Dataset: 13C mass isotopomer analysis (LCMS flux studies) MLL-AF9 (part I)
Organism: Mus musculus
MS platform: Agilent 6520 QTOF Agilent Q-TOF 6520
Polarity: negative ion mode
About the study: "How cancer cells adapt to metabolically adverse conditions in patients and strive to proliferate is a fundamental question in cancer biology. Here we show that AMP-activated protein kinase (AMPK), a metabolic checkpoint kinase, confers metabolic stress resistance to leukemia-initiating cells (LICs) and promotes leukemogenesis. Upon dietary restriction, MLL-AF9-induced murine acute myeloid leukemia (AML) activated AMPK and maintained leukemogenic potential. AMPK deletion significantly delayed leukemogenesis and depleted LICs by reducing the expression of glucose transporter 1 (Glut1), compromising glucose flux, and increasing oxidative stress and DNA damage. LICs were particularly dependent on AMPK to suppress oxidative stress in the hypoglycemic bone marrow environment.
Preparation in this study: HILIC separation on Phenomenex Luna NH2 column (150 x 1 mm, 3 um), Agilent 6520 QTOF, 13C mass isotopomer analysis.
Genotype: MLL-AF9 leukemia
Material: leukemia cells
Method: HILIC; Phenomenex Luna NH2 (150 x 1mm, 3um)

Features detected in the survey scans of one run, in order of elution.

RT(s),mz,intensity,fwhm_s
1728,772.544,5.4e3,62
1728,725.500,1.7e3,15
1729,742.530,1.8e3,71
1729,783.242,1.8e3,10
1729,1047.212,1.3e3,56
1730,914.244,2.7e3,68
1730,271.096,2.2e3,9
1731,845.611,1.5e3,40
1731,830.447,1.4e3,21
1731,331.106,1.3e3,7
1733,741.526,5.2e3,109
1733,327.030,4.5e3,119
1733,467.133,1.7e3,26
1733,765.541,1.2e3,28
1733,618.422,1.2e3,28
1734,719.217,5.6e3,29
1734,722.203,2.5e3,24
1734,211.079,1.6e3,19
1734,701.175,1.5e3,25
1734,306.075,1.2e3,14
1735,737.205,1.3e3,12
1735,199.169,1.2e3,103
1736,698.499,1.6e3,45
1738,923.191,1.6e3,50
1738,723.198,1.6e3,21
1738,605.453,1.2e3,69
1740,675.250,1.6e3,21
1740,922.193,1.3e3,61
1741,249.973,1.6e3,157
1741,423.091,1.5e3,74
1742,579.509,2.7e3,121
1743,673.250,4.0e3,23
1743,395.274,3.3e3,19
1743,418.323,1.8e3,24
1744,394.280,1.9e3,21
1745,572.479,1.5e3,55
1745,868.577,1.4e3,14
1745,924.188,1.2e3,42
1746,417.320,5.6e3,20
1746,769.536,2.5e3,209
1746,862.606,1.9e3,50
1746,802.576,1.2e3,8
1747,466.169,2.1e3,23
1747,681.563,1.3e3,14
1747,697.477,1.2e3,22
1748,645.444,1.3e3,36
1748,973.217,1.2e3,48
1749,1045.211,1.4e3,56
1751,769.194,4.2e3,55
1751,643.433,2.0e3,71
1751,581.516,2.0e3,80
1752,1030.196,2.6e3,54
1752,867.577,2.3e3,39
1752,516.153,1.2e3,21
1753,846.596,1.4e3,48
1753,981.148,1.2e3,65
1754,840.562,2.4e3,52
1754,780.471,1.3e3,23
1754,725.494,1.3e3,12
1754,923.525,1.3e3,46
1755,582.519,2.7e3,132
1756,770.196,2.6e3,59
1756,921.191,1.9e3,60
1756,1031.195,1.7e3,54
1756,268.154,1.3e3,82
1757,211.078,2.0e3,174
1757,922.527,1.4e3,43
1757,868.586,1.3e3,32
1758,981.278,1.5e3,37
1758,735.234,1.4e3,32
1758,937.495,1.2e3,44
1759,1029.195,4.2e3,55
1759,1028.198,4.0e3,52
1760,365.263,3.2e3,45
1760,774.179,1.8e3,13
1760,878.600,1.6e3,69
1762,329.286,3.5e3,40
1762,232.923,1.2e3,42
1762,93.034,1.2e3,165
1763,289.055,2.7e3,10
1764,578.505,5.4e3,124
1764,1027.196,4.7e3,56
1764,583.522,1.6e3,80
1765,771.199,3.8e3,50
1766,584.526,1.9e3,102
1766,771.540,1.4e3,48
1766,516.150,1.2e3,20
1767,678.472,1.3e3,36
1768,271.155,1.6e3,91
1770,280.984,1.3e3,9
1772,786.246,1.4e3,42
1773,784.247,2.3e3,41
1774,603.296,1.6e3,36
1774,738.208,1.3e3,26
1774,330.975,1.2e3,15
1775,780.491,1.5e3,6
1775,766.540,1.3e3,39
1776,783.245,3.9e3,36
1777,331.101,1.2e3,23
1778,230.985,1.2e3,119
